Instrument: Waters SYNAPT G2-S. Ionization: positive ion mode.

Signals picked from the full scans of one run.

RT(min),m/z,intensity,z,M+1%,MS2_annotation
1.01,261.093,1.5e4,-,-,
1.01,200.103,1.5e4,-,-,
1.01,229.129,1.5e4,-,-,
1.01,252.072,1.2e4,-,-,
1.01,166.097,1.2e4,-,-,
1.01,128.071,9.6e3,-,-,
1.01,179.118,9.2e3,-,-,
1.01,273.144,8.8e3,-,-,
1.01,165.064,8.7e3,-,-,
1.01,344.134,8.2e3,-,-,
1.01,122.060,8.0e3,-,-,
1.01,228.098,7.8e3,-,-,
1.01,223.107,6.9e3,-,-,
1.07,229.154,1.6e5,1,12,
1.07,170.081,5.8e4,-,-,C8H12NO3+
1.07,172.097,3.9e4,-,-,
1.07,283.139,2.8e4,-,-,
1.07,213.123,2.5e4,-,-,
1.07,326.086,2.4e4,-,-,
1.07,126.091,2.4e4,-,-,
1.07,289.139,2.3e4,-,-,
1.07,225.123,2.1e4,-,-,
1.07,365.172,2.0e4,-,-,
1.07,348.069,1.9e4,-,-,
1.07,215.102,1.9e4,-,-,
1.07,291.104,1.9e4,-,-,
1.07,187.108,1.5e4,-,-,
1.07,215.139,1.3e4,-,-,
1.07,226.119,1.3e4,-,-,
1.07,151.061,1.1e4,-,-,
1.07,307.078,9.1e3,-,-,
1.07,154.086,9.0e3,-,-,
1.07,116.071,8.6e3,-,-,
1.07,169.097,8.6e3,-,-,
1.07,180.101,7.7e3,-,-,
1.07,233.112,7.1e3,-,-,
1.07,104.071,6.8e3,-,-,
1.07,183.113,6.4e3,-,-,
1.13,137.045,2.3e5,-,-,
1.13,241.154,1.1e5,1,13,
1.13,152.057,6.0e4,-,-,
1.13,144.065,1.9e4,-,-,
1.13,343.062,1.7e4,-,-,
1.13,343.160,1.3e4,-,-,
1.13,196.096,1.3e4,-,-,
1.13,186.076,1.2e4,-,-,
1.13,135.030,7.9e3,-,-,
1.13,107.049,7.8e3,-,-,
1.13,124.076,6.6e3,-,-,
1.21,153.066,1.7e6,-,-,
1.21,136.039,9.8e5,-,-,
1.21,136.061,6.0e5,-,-,
1.21,154.050,3.5e5,-,-,
1.21,108.044,3.6e4,-,-,
1.21,407.114,2.6e4,-,-,
1.21,168.065,2.2e4,-,-,
1.21,231.083,1.9e4,-,-,
1.21,423.088,1.6e4,-,-,
1.21,119.035,1.5e4,-,-,
1.21,110.060,1.5e4,-,-,
1.21,330.058,1.2e4,-,-,
1.21,270.108,7.8e3,-,-,
1.21,260.196,6.9e3,-,-,
1.27,139.050,3.9e4,-,-,
1.27,127.039,3.5e4,-,-,
1.27,271.092,3.0e4,-,-,
1.27,112.076,2.9e4,-,-,
1.27,132.102,2.8e4,-,-,
1.27,166.050,2.2e4,-,-,
1.27,257.113,1.9e4,-,-,
1.27,122.024,1.5e4,-,-,
1.27,184.060,1.5e4,-,-,
1.27,209.128,1.5e4,-,-,
1.27,217.118,1.3e4,-,-,
1.27,157.097,1.1e4,-,-,
1.27,148.040,7.6e3,-,-,
1.27,146.060,6.7e3,-,-,
1.27,185.092,6.7e3,-,-,
1.27,169.060,6.6e3,-,-,
1.36,203.081,6.6e4,1,17,
1.36,162.055,4.0e4,-,-,
1.36,221.092,3.7e4,-,-,
1.36,175.086,2.8e4,-,-,
1.36,130.065,2.2e4,-,-,
1.36,210.076,2.1e4,-,-,
1.36,152.034,2.0e4,-,-,
1.36,153.040,1.9e4,-,-,
1.36,121.065,1.1e4,-,-,
1.36,140.082,1.1e4,-,-,
1.36,270.094,9.3e3,-,-,
1.36,183.075,8.1e3,-,-,
1.42,177.102,6.5e5,-,-,
1.42,276.144,1.6e5,1,13,
1.42,155.081,9.3e4,-,-,
1.42,438.195,5.7e4,1,20,
1.42,258.133,4.7e4,1,15,
1.42,140.071,4.3e4,-,-,
1.42,281.149,3.8e4,-,-,
1.42,142.086,3.3e4,-,-,
1.42,230.138,3.0e4,-,-,
1.42,456.205,2.9e4,-,-,
1.42,198.075,2.4e4,-,-,
1.42,149.071,2.1e4,-,-,
1.42,294.154,1.8e4,-,-,
1.42,160.097,1.7e4,-,-,
1.42,301.139,1.2e4,-,-,
1.42,290.134,1.1e4,-,-,
1.42,287.072,1.1e4,-,-,
1.42,161.071,1.0e4,-,-,
1.42,316.136,8.0e3,-,-,
1.42,179.081,7.9e3,-,-,
1.42,312.116,7.2e3,-,-,
1.50,262.165,1.1e5,-,-,
1.50,313.139,1.8e4,-,-,
1.50,195.077,1.2e4,-,-,
1.50,178.072,9.3e3,-,-,
1.50,274.071,9.1e3,-,-,
1.56,166.072,1.6e5,-,-,
1.56,275.110,9.5e4,-,-,
1.56,150.091,3.3e4,-,-,
1.56,297.107,2.9e4,-,-,
1.56,195.113,2.0e4,-,-,
1.56,226.068,1.6e4,-,-,
1.56,211.144,1.3e4,-,-,
1.56,298.113,1.3e4,-,-,
1.56,149.046,1.1e4,-,-,
1.56,251.102,1.1e4,-,-,
1.56,320.097,7.9e3,-,-,
1.56,381.126,7.9e3,-,-,
1.62,239.100,2.1e5,1,10,
1.62,112.076,5.6e4,-,-,C6H10NO+
1.62,178.086,5.0e4,-,-,C10H12NO2+
1.62,255.074,2.8e4,-,-,
1.62,161.107,1.7e4,-,-,
1.62,236.066,1.4e4,-,-,
1.62,341.083,1.3e4,-,-,
1.62,231.083,1.3e4,-,-,
1.62,217.118,1.2e4,-,-,
1.62,175.107,1.1e4,-,-,
1.62,282.150,1.0e4,-,-,
1.62,135.092,9.4e3,-,-,
1.62,191.082,6.7e3,-,-,
1.70,382.076,7.0e5,-,-,
1.70,182.081,1.7e5,-,-,
1.70,285.155,1.7e5,-,-,
1.70,254.102,1.7e5,1,13,
1.70,245.149,1.1e5,1,13,
1.70,132.066,6.0e4,-,-,
1.70,282.144,3.8e4,-,-,
1.70,165.055,3.2e4,-,-,
1.70,152.057,2.4e4,-,-,
1.70,283.128,2.1e4,-,-,
1.70,118.086,1.5e4,-,-,
1.70,310.175,1.2e4,-,-,
1.70,230.102,1.1e4,-,-,
1.70,476.187,9.7e3,-,-,
1.70,584.264,9.4e3,-,-,
1.70,139.087,8.2e3,-,-,
1.70,272.111,7.4e3,-,-,
1.77,127.039,1.7e6,-,-,
1.77,283.139,7.9e4,-,-,
1.77,120.081,4.6e4,-,-,
1.77,136.076,2.9e4,-,-,
1.77,199.108,2.4e4,-,-,
1.77,212.090,2.2e4,-,-,
1.77,199.021,1.7e4,-,-,
1.77,213.087,7.9e3,-,-,
1.77,269.113,6.5e3,-,-,
1.85,297.144,6.0e6,-,-,
1.85,192.102,2.0e5,-,-,
1.85,279.133,1.8e5,-,-,C14H19N2O4+
1.85,255.133,7.7e4,-,-,
1.85,189.087,7.2e4,-,-,
1.85,210.112,6.0e4,-,-,
1.85,158.081,4.3e4,-,-,
1.85,154.050,3.7e4,-,-,
1.85,292.118,3.7e4,-,-,
1.85,194.117,3.0e4,-,-,
1.85,256.117,2.7e4,-,-,
1.85,164.071,2.4e4,-,-,
1.85,244.118,2.4e4,-,-,
1.85,181.097,2.1e4,-,-,
1.85,209.092,1.9e4,-,-,
1.85,122.060,1.7e4,-,-,
1.85,268.117,1.7e4,-,-,
1.85,156.102,1.6e4,-,-,
1.85,309.143,1.3e4,-,-,
1.85,126.091,1.0e4,-,-,
1.85,298.175,7.8e3,-,-,
1.85,241.118,7.5e3,-,-,
1.85,205.097,6.4e3,-,-,
1.92,206.045,3.2e6,-,-,
1.92,178.050,9.8e5,-,-,
1.92,226.107,3.0e5,-,-,
1.92,325.139,1.1e5,-,-,
1.92,132.044,1.1e5,-,-,
1.92,285.143,3.9e4,-,-,
1.92,184.097,3.8e4,-,-,
1.92,198.112,3.4e4,-,-,
1.92,126.055,2.8e4,-,-,
1.92,242.100,2.2e4,-,-,
1.92,180.102,2.2e4,-,-,
1.92,227.139,2.1e4,-,-,
1.92,243.134,2.0e4,-,-,
1.92,295.128,1.8e4,-,-,
1.92,295.165,1.6e4,-,-,
1.92,225.123,1.3e4,-,-,
1.92,229.118,1.2e4,-,-,
1.92,207.112,1.1e4,-,-,
1.92,266.102,9.7e3,-,-,
1.92,193.097,8.8e3,-,-,
1.92,138.091,7.9e3,-,-,
1.92,124.076,6.9e3,-,-,
1.92,192.066,6.5e3,-,-,
2.00,136.062,1.1e5,-,-,
2.00,229.154,9.8e4,-,-,
2.00,204.069,9.4e4,-,-,
2.00,190.050,7.2e4,-,-,
2.00,247.128,6.7e4,-,-,
2.00,116.071,6.7e4,-,-,
2.00,198.123,5.9e4,-,-,
2.00,201.123,4.2e4,-,-,
2.00,190.087,3.3e4,-,-,
2.00,277.117,3.2e4,-,-,
2.00,132.102,2.9e4,-,-,
2.00,286.138,2.8e4,-,-,
2.00,195.112,2.2e4,-,-,
2.00,114.066,2.0e4,-,-,
2.00,172.097,1.9e4,-,-,
2.00,382.109,1.7e4,-,-,
2.00,188.071,1.6e4,-,-,
2.00,261.144,1.5e4,-,-,
2.00,224.128,1.4e4,-,-,
2.00,315.154,1.4e4,-,-,
2.00,311.159,1.3e4,-,-,
2.00,137.060,1.1e4,-,-,
2.00,176.071,1.0e4,-,-,
2.00,312.155,7.0e3,-,-,
2.00,165.102,6.4e3,-,-,
2.07,265.118,3.9e4,-,-,
2.07,235.108,3.5e4,-,-,
2.07,166.086,2.6e4,-,-,
2.07,213.123,2.2e4,-,-,
2.07,247.107,2.1e4,-,-,
2.07,172.040,1.7e4,-,-,
2.07,219.114,1.7e4,-,-,
2.07,250.144,1.6e4,-,-,
2.07,152.071,1.4e4,-,-,
2.07,110.060,1.1e4,-,-,
2.07,197.092,1.1e4,-,-,
2.07,234.077,1.0e4,-,-,
2.07,206.117,1.0e4,-,-,
2.07,174.056,1.0e4,-,-,
2.07,186.112,9.3e3,-,-,
2.07,183.113,8.7e3,-,-,
2.07,293.114,6.5e3,-,-,
2.13,338.086,1.0e6,-,-,
2.13,162.055,5.5e5,-,-,
2.13,147.044,8.3e4,-,-,
2.13,209.128,7.2e4,-,-,
2.13,154.086,2.7e4,-,-,
2.13,144.045,2.2e4,-,-,
2.13,217.097,2.1e4,-,-,
2.13,130.050,1.6e4,-,-,
2.13,121.065,1.2e4,-,-,
2.13,134.060,1.2e4,-,-,
2.13,107.049,1.2e4,-,-,
2.13,294.133,7.1e3,-,-,
2.13,200.128,6.7e3,-,-,
2.21,263.139,1.4e5,-,-,
2.21,239.139,1.2e5,-,-,
2.21,134.096,1.1e5,-,-,
2.21,197.128,4.9e4,-,-,
2.21,208.097,4.4e4,-,-,
2.21,238.105,4.4e4,-,-,
2.21,236.091,3.0e4,-,-,
2.21,130.065,2.8e4,-,-,
2.21,231.112,2.6e4,-,-,
2.21,283.164,2.4e4,-,-,
2.21,224.090,2.4e4,-,-,
2.21,122.025,2.3e4,-,-,
2.21,191.106,2.0e4,-,-,
2.21,263.102,2.0e4,-,-,
2.21,175.086,1.4e4,-,-,
2.21,168.080,1.3e4,-,-,
2.21,131.086,1.3e4,-,-,
2.21,221.128,1.1e4,-,-,
2.21,180.065,1.1e4,-,-,
2.21,359.131,1.1e4,-,-,
2.21,179.070,1.0e4,-,-,
2.21,265.154,8.1e3,-,-,
2.21,117.072,8.1e3,-,-,
2.21,220.097,7.3e3,-,-,
2.21,167.070,7.1e3,-,-,
2.21,249.123,6.9e3,-,-,
2.28,255.065,6.6e5,-,-,
2.28,118.065,5.1e5,-,-,
2.28,177.054,8.2e4,-,-,
2.28,387.161,5.2e4,-,-,
2.28,145.028,4.8e4,-,-,
2.28,269.149,4.3e4,-,-,
2.28,164.071,3.2e4,-,-,
2.28,251.138,2.7e4,-,-,
2.28,413.176,2.3e4,-,-,
2.28,417.116,1.5e4,-,-,
2.28,331.131,1.4e4,-,-,
2.28,149.060,1.2e4,-,-,
2.28,170.061,1.2e4,-,-,
2.28,411.196,8.6e3,-,-,
2.28,329.192,8.3e3,-,-,
2.28,164.107,7.6e3,-,-,
2.28,327.140,6.3e3,-,-,
2.36,319.126,5.6e4,-,-,
2.36,343.135,3.8e4,-,-,
2.36,279.133,3.4e4,-,-,
2.36,329.156,2.5e4,-,-,
2.36,175.123,2.2e4,-,-,
2.36,243.079,2.0e4,-,-,
2.36,237.123,1.9e4,-,-,
2.36,189.126,1.8e4,-,-,
2.36,311.146,1.7e4,1,33,
2.36,195.099,1.6e4,-,-,
2.36,167.105,1.5e4,-,-,
2.36,207.138,1.4e4,-,-,
2.36,323.158,1.2e4,-,-,
2.36,355.134,1.1e4,-,-,
2.36,148.112,1.0e4,-,-,
2.36,439.155,9.4e3,-,-,
2.36,181.086,9.2e3,-,-,
2.36,191.118,9.1e3,-,-,
2.36,216.138,8.3e3,-,-,
2.36,179.106,6.8e3,-,-,
2.36,237.073,6.7e3,-,-,
2.43,257.080,1.5e5,-,-,
2.43,146.060,1.2e5,-,-,
2.43,433.110,5.1e4,-,-,
2.43,371.130,3.3e4,-,-,
2.43,244.099,2.9e4,-,-,
2.43,223.143,2.1e4,-,-,
2.43,261.123,2.0e4,-,-,
2.43,309.130,1.1e4,-,-,
2.43,441.171,9.7e3,-,-,
2.43,173.132,9.5e3,-,-,
2.43,429.206,8.8e3,-,-,
2.43,250.107,8.0e3,-,-,
2.43,325.160,7.3e3,-,-,
2.43,164.037,7.2e3,-,-,
2.43,175.148,6.9e3,-,-,
2.43,260.093,6.5e3,-,-,
2.51,428.187,4.3e5,-,-,
2.51,172.097,1.8e5,-,-,
2.51,142.068,1.5e5,1,9,
2.51,180.102,9.6e4,-,-,
2.51,226.144,8.8e4,-,-,
2.51,236.090,3.9e4,-,-,
2.51,208.097,3.8e4,-,-,
2.51,241.104,3.4e4,-,-,
2.51,249.110,2.6e4,-,-,
2.51,150.091,2.3e4,-,-,
2.51,180.138,1.9e4,-,-,
2.51,194.080,1.9e4,-,-,
2.51,248.126,1.7e4,-,-,
2.51,109.101,1.6e4,-,-,
2.51,265.104,1.6e4,-,-,
2.51,239.089,1.3e4,-,-,
2.51,296.147,1.3e4,-,-,
2.51,283.113,1.2e4,-,-,
2.51,162.091,1.2e4,-,-,
2.51,311.181,1.1e4,-,-,
2.51,262.107,1.1e4,-,-,
2.51,137.096,7.4e3,-,-,
2.51,135.044,6.5e3,-,-,
2.57,366.154,3.8e6,-,-,
2.57,174.092,2.6e5,-,-,C11H12NO+
2.57,182.129,2.3e5,-,-,C9H16N3O+
2.57,225.110,2.0e5,-,-,
2.57,592.295,1.6e5,-,-,
2.57,160.076,5.4e4,-,-,
2.57,267.120,2.8e4,-,-,
2.57,457.108,1.9e4,-,-,
2.57,148.076,1.8e4,-,-,
2.57,149.096,1.6e4,-,-,
2.57,153.090,1.3e4,-,-,
2.57,188.107,1.2e4,-,-,
2.57,427.192,1.2e4,-,-,
2.57,269.135,1.1e4,-,-,
2.57,173.096,8.6e3,-,-,
2.57,204.102,8.3e3,-,-,
2.57,115.054,6.6e3,-,-,
2.64,130.065,1.1e6,-,-,
2.64,319.126,1.5e5,-,-,
2.64,423.161,1.9e4,1,27,
2.64,421.145,1.4e4,-,-,
2.64,165.091,1.4e4,-,-,
2.64,211.094,1.3e4,-,-,
2.64,207.100,1.2e4,-,-,
2.64,251.089,6.7e3,-,-,
2.64,351.140,6.6e3,-,-,
2.72,503.116,6.5e5,-,-,
2.72,271.060,5.2e5,1,14,
